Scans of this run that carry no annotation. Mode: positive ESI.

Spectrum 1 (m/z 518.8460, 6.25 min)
84.0111;2507 / 86.0635;7188 / 102.0241;3840 / 185.1430;2147 / 199.1617;9468 / 201.1042;5190 / 215.0836;2170 / 227.1581;10000 / 229.1020;4312 / 245.1718;3220 / 324.2433;3245 / 328.1783;5610 / 342.1931;3503 / 352.2393;4890 / 370.2524;5078 / 441.2645;4521 / 442.2661;2170 / 465.3268;2554

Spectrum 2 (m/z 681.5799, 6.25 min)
70.0277;836 / 115.0575;10000 / 116.0418;1772 / 116.0582;814 / 159.0534;671 / 254.2312;470 / 333.2798;1349 / 349.2772;631 / 350.2637;544 / 351.2916;4607 / 352.2784;3081 / 353.2964;566 / 367.2846;814 / 369.3016;4141 / 370.3051;1458 / 387.3165;944 / 679.5608;764 / 681.5807;3855

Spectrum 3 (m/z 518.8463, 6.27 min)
72.0452;1859 / 84.0105;2764 / 86.0633;7666 / 102.0242;3328 / 130.0215;2201 / 199.1615;7402 / 201.1033;6030 / 223.1886;3210 / 227.1578;10000 / 229.1001;3796 / 324.2411;2534 / 328.1771;6372 / 342.1936;2778 / 352.2389;5117 / 370.2488;4080 / 441.2651;5796 / 483.3362;2800 / 518.8441;2996

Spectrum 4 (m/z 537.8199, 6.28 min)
215.1242;1227 / 256.2471;2163 / 282.2671;953 / 284.2836;875 / 311.2846;1571 / 355.0602;1013 / 362.1894;2043 / 362.6909;884 / 379.7267;1484 / 380.2328;1365 / 415.7268;3347 / 416.2274;1365 / 425.2362;790 / 481.2787;3184 / 481.7779;2498 / 482.2766;1202 / 535.3913;1013 / 537.8185;10000

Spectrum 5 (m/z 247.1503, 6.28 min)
83.0268;553 / 98.0295;892 / 107.0314;969 / 120.0517;1768 / 124.0587;10000 / 125.0615;699 / 148.0611;1991 / 154.0499;1914 / 165.0904;953 / 189.0941;523

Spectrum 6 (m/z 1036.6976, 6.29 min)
227.1586;2391 / 229.1013;1166 / 328.1764;2056 / 342.1930;1334 / 352.2395;2388 / 370.2507;1594 / 441.2656;4409 / 465.3285;2079 / 483.3399;2988 / 554.3536;1565 / 578.4155;1312 / 596.4268;2988 / 685.4511;10000 / 686.4542;3689 / 695.4970;1431 / 923.6113;1444 / 1018.6858;1353 / 1036.6969;9731

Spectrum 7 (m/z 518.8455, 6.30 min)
86.0634;10000 / 102.0235;3015 / 183.0910;2416 / 185.1433;2981 / 199.1619;8320 / 201.1036;8291 / 215.0838;2257 / 223.1897;2168 / 227.1579;6152 / 229.1003;2759 / 245.1697;3262 / 324.2419;3118 / 328.1760;3833 / 342.1919;2664 / 352.2405;3950 / 370.2507;3250 / 441.2643;4775 / 518.8422;5552

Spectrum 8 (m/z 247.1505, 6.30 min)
83.0263;614 / 98.0283;731 / 120.0521;2676 / 124.0594;10000 / 125.0614;496 / 148.0606;2402 / 149.0676;444 / 154.0486;2024 / 165.0921;1103

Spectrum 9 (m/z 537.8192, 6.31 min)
89.0272;1229 / 215.1228;2000 / 223.0452;905 / 256.2499;2012 / 282.2663;1442 / 283.2506;1307 / 311.2844;1576 / 362.1907;1453 / 371.0980;894 / 379.7344;2034 / 415.7287;4258 / 416.2238;1531 / 481.2787;4492 / 481.7790;4670 / 482.2821;983 / 510.2684;861 / 535.4011;1184 / 537.8170;10000

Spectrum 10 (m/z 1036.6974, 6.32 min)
227.1583;2681 / 229.1015;1216 / 328.1761;2163 / 342.1923;1418 / 352.2392;2561 / 370.2513;1816 / 441.2652;4771 / 465.3278;2349 / 483.3391;3193 / 554.3530;1638 / 578.4163;1343 / 596.4268;3062 / 685.4504;10000 / 686.4537;3704 / 695.4967;1382 / 923.6109;1499 / 1018.6851;1365 / 1036.6962;9604

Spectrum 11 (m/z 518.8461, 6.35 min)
86.0623;3195 / 109.0708;1188 / 111.0866;1004 / 132.0741;2163 / 199.1610;1399 / 201.1044;1994 / 223.1883;1216 / 227.1601;4567 / 229.1025;1626 / 240.2166;947 / 328.1752;1697 / 342.1877;2290 / 352.2432;3098 / 395.2564;976 / 441.2635;2022 / 441.3071;1202 / 517.3253;3889 / 518.8437;10000

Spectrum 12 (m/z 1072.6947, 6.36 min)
721.4549;52 / 959.6195;61 / 1044.6633;63 / 1058.6721;402 / 1059.6874;207 / 1060.6807;133 / 1068.6539;57 / 1072.6945;10000

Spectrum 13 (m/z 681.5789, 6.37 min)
70.0293;645 / 115.0574;10000 / 116.0419;1620 / 116.0595;466 / 133.0702;931 / 141.0398;335 / 159.0526;762 / 237.2041;565 / 333.2797;1219 / 334.2816;290 / 351.2920;4724 / 352.2780;2849 / 353.2798;793 / 367.2879;241 / 369.3033;3596 / 370.3058;870 / 387.3147;507 / 681.5806;4478

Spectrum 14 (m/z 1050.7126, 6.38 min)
86.0634;1617 / 227.1576;3088 / 342.1930;4231 / 352.2400;1949 / 370.2503;2108 / 455.2799;6191 / 465.3280;2559 / 483.3394;2942 / 568.3677;2183 / 578.4133;1615 / 596.4261;3689 / 699.4654;9570 / 700.4691;3381 / 709.5118;2147 / 711.4525;1680 / 937.6323;2510 / 1046.6710;1990 / 1050.7130;10000

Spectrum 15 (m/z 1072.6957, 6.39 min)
721.4595;75 / 1058.6686;101 / 1059.6829;179 / 1060.6677;75 / 1066.6519;61 / 1072.6948;10000

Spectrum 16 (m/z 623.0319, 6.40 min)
269.9226;552 / 289.9306;882 / 329.9468;523 / 331.9435;1438 / 351.9510;1006 / 353.9472;495 / 373.9580;448 / 393.9636;2710 / 413.9712;1637 / 415.9669;1392 / 455.9828;2036 / 457.9784;685 / 475.9897;2089 / 477.9852;3752 / 540.0040;10000 / 541.0057;820 / 558.0155;3427 / 623.0320;7971

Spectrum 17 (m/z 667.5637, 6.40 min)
70.0287;570 / 115.0574;10000 / 116.0421;2242 / 116.0596;620 / 133.0703;928 / 141.0406;536 / 159.0525;582 / 237.2043;822 / 283.2498;1229 / 284.2556;414 / 311.2818;1281 / 333.2802;1355 / 351.2910;5635 / 352.2803;3745 / 353.2783;707 / 369.3020;4006 / 370.3050;1209 / 667.5620;4934

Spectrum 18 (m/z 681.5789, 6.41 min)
70.0287;567 / 115.0576;10000 / 116.0421;1643 / 116.0603;506 / 133.0704;885 / 141.0394;524 / 159.0519;608 / 237.2041;657 / 333.2800;1285 / 334.2804;464 / 351.2909;5249 / 352.2777;3767 / 353.2813;855 / 369.3015;4780 / 370.3057;1093 / 387.3148;561 / 679.5634;482 / 681.5789;5659

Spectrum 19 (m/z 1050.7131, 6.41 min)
86.0628;1299 / 227.1576;2522 / 328.1752;1207 / 342.1916;1912 / 366.2544;1824 / 441.2655;3257 / 455.2807;1995 / 479.3452;1528 / 497.3551;1655 / 554.3527;1368 / 610.4421;2617 / 685.4506;7896 / 686.4532;2754 / 699.4647;2251 / 709.5120;1379 / 937.6271;1521 / 1032.7047;1293 / 1050.7125;10000

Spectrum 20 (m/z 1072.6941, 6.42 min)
707.4307;50 / 1058.6740;105 / 1059.6804;59 / 1072.6957;10000

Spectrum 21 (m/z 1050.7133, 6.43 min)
199.1620;1505 / 227.1577;3069 / 229.1015;1562 / 328.1768;1719 / 342.1935;2020 / 366.2551;2021 / 384.2675;1621 / 441.2650;4441 / 455.2823;1492 / 479.3439;2240 / 497.3555;3035 / 554.3529;1572 / 610.4410;2712 / 685.4509;9448 / 686.4533;3367 / 709.5121;1654 / 937.6291;1718 / 1050.7135;10000

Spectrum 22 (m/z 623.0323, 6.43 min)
269.9229;519 / 289.9310;793 / 329.9471;490 / 331.9429;1094 / 351.9499;984 / 353.9469;547 / 393.9623;2257 / 395.9616;485 / 413.9692;1212 / 415.9657;1327 / 455.9827;1971 / 457.9805;655 / 475.9897;2022 / 477.9859;3622 / 540.0042;10000 / 541.0079;1011 / 558.0150;3440 / 623.0316;9791

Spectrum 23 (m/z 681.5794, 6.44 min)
70.0293;762 / 115.0577;10000 / 116.0416;1489 / 116.0615;482 / 133.0724;956 / 159.0540;941 / 237.2049;560 / 333.2801;1340 / 334.2847;363 / 349.2739;398 / 351.2916;6055 / 352.2800;4246 / 353.2814;878 / 369.3022;4041 / 370.3062;1143 / 387.3166;519 / 679.5617;433 / 681.5789;5059

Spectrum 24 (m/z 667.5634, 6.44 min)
70.0295;790 / 115.0578;10000 / 116.0423;1383 / 116.0612;760 / 133.0700;723 / 159.0537;772 / 237.2056;509 / 283.2501;1982 / 311.2837;1541 / 333.2802;1567 / 334.2835;615 / 351.2919;5327 / 352.2795;3955 / 353.2816;964 / 369.3024;4270 / 370.3048;1305 / 387.3142;569 / 667.5626;5215

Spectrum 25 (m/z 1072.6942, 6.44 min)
707.4314;91 / 1058.6758;53 / 1059.6913;54 / 1072.6947;10000

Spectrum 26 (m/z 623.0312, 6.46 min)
287.9349;422 / 289.9287;670 / 290.9142;441 / 331.9427;1283 / 351.9504;814 / 353.9452;557 / 393.9640;2041 / 413.9701;1282 / 415.9661;1362 / 455.9825;1883 / 457.9793;535 / 475.9893;1920 / 477.9854;3528 / 540.0039;10000 / 541.0068;1268 / 558.0150;3367 / 623.0316;9491

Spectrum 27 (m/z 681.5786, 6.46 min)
70.0292;984 / 115.0576;10000 / 116.0419;2214 / 116.0602;678 / 133.0708;971 / 141.0388;378 / 159.0529;773 / 237.2040;535 / 333.2798;1180 / 334.2870;498 / 351.2912;5767 / 352.2776;3337 / 353.2841;693 / 367.2861;350 / 369.3027;5161 / 370.3052;1306 / 387.3137;568 / 681.5792;4885

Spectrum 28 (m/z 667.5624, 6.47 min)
70.0287;765 / 115.0575;10000 / 116.0419;1741 / 116.0599;635 / 133.0712;1055 / 159.0530;1033 / 283.2503;1576 / 284.2545;663 / 311.2825;2289 / 333.2811;2217 / 334.2868;521 / 351.2914;5918 / 352.2787;4229 / 353.2838;706 / 369.3029;4934 / 370.3061;1337 / 387.3145;729 / 667.5613;5322

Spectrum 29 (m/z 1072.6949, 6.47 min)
828.5125;54 / 1058.6764;73 / 1072.6949;10000

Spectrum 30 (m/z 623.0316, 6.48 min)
287.9340;433 / 289.9294;692 / 331.9435;1295 / 349.9577;413 / 351.9503;866 / 352.9354;413 / 353.9464;480 / 393.9621;2500 / 413.9701;1491 / 415.9663;1078 / 455.9823;1998 / 457.9785;737 / 475.9896;2309 / 477.9855;3951 / 540.0040;10000 / 541.0065;1038 / 558.0151;3084 / 623.0309;8202

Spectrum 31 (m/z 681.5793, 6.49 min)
70.0293;820 / 115.0578;10000 / 116.0416;1669 / 116.0623;503 / 133.0708;1072 / 141.0415;288 / 159.0527;974 / 237.2050;622 / 254.2319;410 / 333.2803;1573 / 351.2920;6382 / 352.2790;3330 / 353.2836;684 / 367.2864;417 / 369.3033;5776 / 370.3051;1281 / 387.3204;525 / 681.5770;5923

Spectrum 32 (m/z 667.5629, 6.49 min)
115.0577;10000 / 116.0415;1649 / 116.0601;666 / 133.0698;735 / 141.0404;406 / 159.0529;800 / 237.2052;682 / 283.2498;2502 / 311.2838;1884 / 333.2809;1304 / 334.2805;569 / 351.2907;5605 / 352.2781;3237 / 353.2792;846 / 369.3018;4792 / 370.3063;1090 / 387.3150;871 / 667.5627;4758

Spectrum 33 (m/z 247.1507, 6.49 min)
70.0262;396 / 98.0280;842 / 105.0387;441 / 107.0307;827 / 120.0523;1298 / 124.0587;10000 / 125.0604;450 / 148.0622;2903 / 154.0507;1787 / 165.0920;984 / 172.0900;597 / 189.0921;578

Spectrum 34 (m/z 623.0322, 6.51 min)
287.9355;557 / 289.9310;984 / 290.9127;618 / 311.9346;587 / 331.9431;1520 / 351.9520;1160 / 393.9641;2451 / 395.9594;653 / 413.9706;1644 / 415.9658;1551 / 455.9825;2133 / 457.9776;765 / 475.9894;2415 / 477.9853;4189 / 540.0037;10000 / 541.0070;926 / 558.0148;3334 / 623.0317;8400

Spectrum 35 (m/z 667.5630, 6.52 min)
115.0579;10000 / 116.0422;1653 / 116.0594;490 / 133.0706;1068 / 159.0519;643 / 237.2042;876 / 283.2493;2251 / 284.2529;598 / 311.2838;1772 / 333.2794;1469 / 334.2835;460 / 351.2909;6392 / 352.2805;3538 / 353.2790;837 / 369.3015;4727 / 370.3054;1379 / 387.3139;788 / 667.5623;4993

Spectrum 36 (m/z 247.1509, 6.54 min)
83.0248;405 / 98.0296;538 / 103.0242;400 / 107.0302;1544 / 120.0521;1986 / 124.0586;10000 / 125.0610;1122 / 148.0629;2515 / 153.0387;275 / 154.0491;880 / 165.0890;1147

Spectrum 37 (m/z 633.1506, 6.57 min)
194.9830;2184 / 223.0453;266 / 225.0447;421 / 226.0248;305 / 227.0235;239 / 281.0331;193 / 286.9942;197 / 299.0490;488 / 300.0538;341 / 355.0607;748 / 356.0640;306 / 357.0602;740 / 358.0592;234 / 361.0159;290 / 373.0951;315 / 439.3714;656 / 440.3780;277 / 633.1498;10000

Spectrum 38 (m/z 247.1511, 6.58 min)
83.0280;550 / 98.0284;371 / 107.0301;1206 / 120.0513;750 / 124.0591;10000 / 125.0598;461 / 148.0615;2025 / 154.0511;946 / 165.0890;622 / 172.0886;409

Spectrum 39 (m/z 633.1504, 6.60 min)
149.0176;263 / 176.9695;263 / 194.9828;5879 / 223.0454;807 / 225.0271;391 / 284.9979;737 / 285.9977;465 / 286.9961;448 / 299.0459;378 / 301.0473;472 / 355.0588;902 / 356.0616;648 / 357.0576;1644 / 358.0591;465 / 360.0185;358 / 361.0233;320 / 439.3711;1321 / 633.1511;10000

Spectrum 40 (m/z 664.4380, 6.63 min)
115.0579;3503 / 116.0424;422 / 133.0696;339 / 159.0526;476 / 166.0677;190 / 177.0893;230 / 237.2006;229 / 254.2316;208 / 283.2493;709 / 311.2838;622 / 333.2785;688 / 351.2911;3088 / 352.2802;1594 / 369.3018;3098 / 370.3081;656 / 387.3167;335 / 661.4725;216 / 664.4372;10000

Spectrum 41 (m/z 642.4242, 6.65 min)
89.0270;111 / 115.0561;143 / 133.0598;202 / 144.0536;290 / 166.0686;254 / 177.0921;86 / 188.0818;212 / 283.2499;166 / 311.2831;116 / 391.2993;114 / 419.2182;88 / 427.3113;132 / 640.5704;135 / 642.4237;10000

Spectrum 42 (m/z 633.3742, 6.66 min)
115.0560;233 / 127.0836;640 / 176.9698;292 / 194.9823;10000 / 195.9851;667 / 239.2215;260 / 439.3732;2051 / 440.3776;750 / 461.3458;310 / 598.3953;262 / 633.3723;605

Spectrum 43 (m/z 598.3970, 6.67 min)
89.0267;177 / 133.0589;183 / 144.0518;153 / 166.0678;185 / 177.0910;137 / 221.1203;70 / 283.2517;62 / 377.2064;80 / 421.2361;66 / 427.3093;111 / 569.3148;72 / 596.5968;200 / 598.3974;10000

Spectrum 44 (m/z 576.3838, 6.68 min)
89.0278;135 / 97.0693;53 / 133.0596;201 / 144.0505;106 / 166.0675;78 / 177.0904;183 / 210.0982;70 / 221.1203;78 / 251.1342;61 / 377.2094;92 / 573.4399;115 / 576.3833;10000

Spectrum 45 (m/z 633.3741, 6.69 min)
81.0361;259 / 109.0693;264 / 127.0837;1067 / 194.9823;10000 / 195.9862;526 / 239.2206;246 / 261.1119;285 / 301.0526;211 / 314.1583;206 / 427.3105;304 / 439.3730;1560 / 440.3789;895 / 461.3492;304 / 465.3923;277 / 489.2539;219 / 633.3759;782

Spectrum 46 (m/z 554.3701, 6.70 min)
89.0262;213 / 133.0590;218 / 144.0528;168 / 166.0664;81 / 177.0904;154 / 229.1418;64 / 245.0995;92 / 283.2484;52 / 299.0508;86 / 326.1953;231 / 356.0613;56 / 360.1824;130 / 377.2051;141 / 377.3675;67 / 551.4243;61 / 551.4973;221 / 551.6290;211 / 554.3693;10000

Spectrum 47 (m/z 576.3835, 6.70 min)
89.0266;111 / 133.0598;312 / 144.0511;156 / 166.0681;191 / 177.0937;88 / 211.1293;84 / 223.1364;95 / 229.1311;98 / 283.1632;83 / 569.3193;80 / 573.4442;174 / 576.3842;10000

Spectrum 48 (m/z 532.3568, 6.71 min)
89.0265;70 / 133.0590;305 / 134.0607;68 / 144.0497;131 / 155.0600;147 / 162.8836;91 / 166.0686;128 / 177.0902;105 / 188.0815;79 / 229.1353;262 / 333.1781;75 / 361.1826;111 / 495.2982;308 / 496.3055;81 / 525.2841;157 / 529.4209;105 / 530.3401;91 / 532.3561;10000

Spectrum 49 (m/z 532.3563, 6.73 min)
89.0272;216 / 127.0619;84 / 133.0583;232 / 144.0510;217 / 155.0549;123 / 177.0895;146 / 187.0712;82 / 229.1370;465 / 284.2550;88 / 361.1816;302 / 362.1815;89 / 417.2461;89 / 473.3154;110 / 495.2932;677 / 496.3068;174 / 529.4094;96 / 530.3394;157 / 532.3553;10000

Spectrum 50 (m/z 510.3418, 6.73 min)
89.0263;223 / 116.0390;90 / 133.0588;206 / 144.0497;119 / 177.0905;350 / 188.0827;98 / 210.0971;100 / 221.1193;109 / 256.2478;699 / 257.2525;126 / 283.2518;521 / 311.2874;164 / 455.2587;103 / 481.2577;148 / 507.2477;90 / 508.5423;164 / 510.3409;10000

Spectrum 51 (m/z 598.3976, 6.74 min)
89.0282;106 / 133.0596;210 / 144.0506;166 / 162.8839;98 / 166.0672;197 / 177.0909;132 / 188.0839;96 / 221.1205;137 / 310.3039;95 / 311.2834;81 / 312.3128;134 / 473.3136;104 / 558.0140;78 / 595.3487;81 / 596.3411;83 / 596.4974;75 / 596.5931;493 / 598.3964;10000

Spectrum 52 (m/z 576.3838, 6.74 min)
89.0272;153 / 133.0597;164 / 144.0498;54 / 166.0670;161 / 177.0913;127 / 188.9043;57 / 210.0971;78 / 211.1279;106 / 221.1216;67 / 247.1580;57 / 378.2139;58 / 413.2704;63 / 421.2331;71 / 443.4322;82 / 569.3073;90 / 573.4474;154 / 574.4785;72 / 576.3826;10000

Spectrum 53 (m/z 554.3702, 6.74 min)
89.0276;130 / 109.0720;110 / 133.0612;125 / 144.0516;150 / 166.0667;142 / 177.0907;121 / 225.0253;81 / 229.1396;137 / 245.0980;221 / 326.1966;265 / 360.1819;184 / 377.2034;98 / 421.2335;82 / 551.4983;182 / 551.6323;295 / 552.5046;134 / 552.6251;109 / 554.3694;10000

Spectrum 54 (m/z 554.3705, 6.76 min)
69.0327;123 / 95.0551;130 / 109.0718;116 / 133.0592;133 / 144.0514;182 / 200.1204;138 / 229.1373;408 / 245.0982;188 / 263.1237;140 / 283.2544;141 / 326.1981;325 / 327.1971;164 / 360.1817;292 / 551.5029;476 / 551.6311;281 / 552.5143;211 / 552.6338;220 / 554.3697;10000

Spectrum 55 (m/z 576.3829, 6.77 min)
197.0563;426 / 573.4020;358 / 573.4465;968 / 576.3826;10000

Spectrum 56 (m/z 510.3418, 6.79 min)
144.0487;246 / 171.0391;607 / 175.0764;141 / 177.0929;235 / 245.0957;143 / 256.2471;970 / 283.2499;862 / 311.2909;160 / 403.7772;152 / 419.1949;192 / 507.3342;237 / 507.4131;310 / 508.5426;158 / 510.3420;10000

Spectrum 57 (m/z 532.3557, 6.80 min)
155.0567;693 / 195.0906;436 / 229.1390;1602 / 284.9946;388 / 361.1827;1727 / 362.1887;640 / 417.2513;929 / 437.1883;346 / 473.3116;882 / 495.2964;5571 / 496.2939;756 / 529.4205;483 / 530.4156;483 / 532.3549;10000

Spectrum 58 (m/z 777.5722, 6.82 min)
133.0583;90 / 184.0516;103 / 194.9824;188 / 203.0849;90 / 236.9258;72 / 283.0050;563 / 284.0090;72 / 339.2800;75 / 359.0179;88 / 437.1880;129 / 493.4277;136 / 551.4249;137 / 603.5285;70 / 604.5280;78 / 774.5159;92 / 775.4604;68 / 777.5740;10000

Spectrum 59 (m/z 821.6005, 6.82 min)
198.9533;196 / 439.3726;118 / 481.3822;167 / 482.3846;179 / 527.2883;229 / 821.5986;10000

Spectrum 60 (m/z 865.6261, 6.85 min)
299.2517;314 / 507.3969;360 / 565.5126;504 / 573.2169;254 / 703.5751;280 / 865.6259;10000

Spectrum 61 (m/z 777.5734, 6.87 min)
184.0525;302 / 194.9827;612 / 283.0054;1456 / 284.0114;201 / 493.4188;285 / 551.4245;362 / 552.4354;167 / 603.5351;158 / 775.4370;278 / 777.5723;10000

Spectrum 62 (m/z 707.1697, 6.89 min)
115.0577;819 / 223.0458;827 / 224.0449;443 / 225.0421;552 / 284.9960;532 / 286.9925;386 / 299.0494;677 / 301.0453;591 / 355.0613;734 / 356.0606;554 / 357.0580;1083 / 359.0179;476 / 361.0170;696 / 395.3210;383 / 537.4872;620 / 703.5605;480 / 704.5616;540 / 707.1697;10000

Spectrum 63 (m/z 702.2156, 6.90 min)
223.0458;4043 / 224.0478;1035 / 225.0256;1829 / 266.9855;1232 / 281.0383;1322 / 284.9965;3042 / 299.0512;4321 / 300.0511;1588 / 341.0108;1071 / 355.0602;10000 / 356.0607;3936 / 357.0606;1910 / 359.0202;3994 / 360.0221;1184 / 361.0199;1092 / 371.0923;2084 / 429.0839;2260 / 430.0816;952

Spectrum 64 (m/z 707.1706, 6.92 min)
115.0567;769 / 137.0424;499 / 223.0457;682 / 224.0470;368 / 225.0269;403 / 299.0496;462 / 300.0511;475 / 355.0597;647 / 356.0638;671 / 357.0610;792 / 359.0237;374 / 360.0190;414 / 361.0184;816 / 377.3091;540 / 537.4864;401 / 703.5571;382 / 704.5666;520 / 707.1691;10000

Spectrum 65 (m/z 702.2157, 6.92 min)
137.0414;1558 / 223.0454;5430 / 224.0474;1334 / 225.0249;1572 / 266.9845;1403 / 281.0370;1696 / 284.9970;4224 / 299.0502;5830 / 300.0500;1438 / 341.0077;1415 / 355.0606;10000 / 356.0612;4512 / 357.0587;2080 / 359.0206;4578 / 360.0192;1737 / 371.0921;2505 / 429.0813;2803 / 430.0834;1409

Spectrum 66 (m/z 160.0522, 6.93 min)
115.0252;2637 / 117.0283;1604 / 130.0384;10000 / 131.0437;1207 / 132.0533;2377 / 143.0471;3079 / 144.0285;549 / 160.0536;3201

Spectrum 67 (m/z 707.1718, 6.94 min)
115.0586;491 / 137.0426;587 / 223.0470;641 / 225.0447;374 / 284.9963;570 / 285.9979;402 / 299.0526;656 / 301.0458;570 / 355.0631;978 / 356.0623;744 / 357.0602;1343 / 358.0586;409 / 373.0910;388 / 378.2977;471 / 537.4935;629 / 703.5590;570 / 704.5669;679 / 707.1695;10000

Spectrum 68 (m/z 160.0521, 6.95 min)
115.0259;1429 / 117.0299;1495 / 120.0286;604 / 128.0214;449 / 130.0380;10000 / 131.0434;586 / 132.0532;1279 / 143.0475;2368 / 144.0221;401 / 160.0518;2798

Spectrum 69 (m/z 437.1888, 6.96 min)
183.1264;501 / 303.1091;521 / 435.2320;494 / 437.1859;10000

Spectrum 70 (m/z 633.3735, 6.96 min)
85.0668;454 / 107.0569;494 / 109.0728;431 / 115.0588;960 / 127.0857;384 / 194.9824;10000 / 239.2219;698 / 323.2597;640 / 341.1643;384 / 341.2692;401 / 376.1784;390 / 429.3232;425 / 439.3717;2710 / 631.4872;715 / 633.3761;873

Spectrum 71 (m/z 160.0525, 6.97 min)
115.0252;1763 / 117.0278;1917 / 118.0345;885 / 120.0274;732 / 130.0376;10000 / 131.0435;767 / 132.0544;1205 / 142.0383;697 / 143.0459;4753 / 158.0365;759 / 160.0517;3450

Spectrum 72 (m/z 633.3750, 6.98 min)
85.0682;436 / 95.0517;522 / 115.0574;417 / 127.0847;594 / 194.9829;10000 / 195.9848;948 / 261.1077;474 / 355.0583;331 / 439.3704;1609 / 440.3782;948 / 631.4804;354

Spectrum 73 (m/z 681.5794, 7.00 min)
70.0290;677 / 115.0578;10000 / 116.0420;1837 / 116.0596;635 / 133.0704;569 / 159.0528;738 / 237.2046;690 / 254.2333;339 / 305.2831;297 / 333.2799;1075 / 334.2816;273 / 351.2912;5352 / 352.2785;3433 / 353.2804;775 / 369.3025;4480 / 370.3058;1165 / 387.3139;681 / 681.5773;4666

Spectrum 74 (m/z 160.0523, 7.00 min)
115.0255;1562 / 117.0278;1168 / 120.0271;499 / 130.0372;10000 / 131.0430;729 / 132.0529;2284 / 133.0598;618 / 142.0402;1265 / 143.0461;2783 / 158.0344;648 / 160.0522;4309

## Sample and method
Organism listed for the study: Skin microbe isolates
Instrument: impact HD
Extract: SPE HLB, 100% MeOH elution
Material: culture extract of skin isolate
Setting: human skin isolate
Medium: TSB
Project: Human Skin Microbiome Isolates
MassIVE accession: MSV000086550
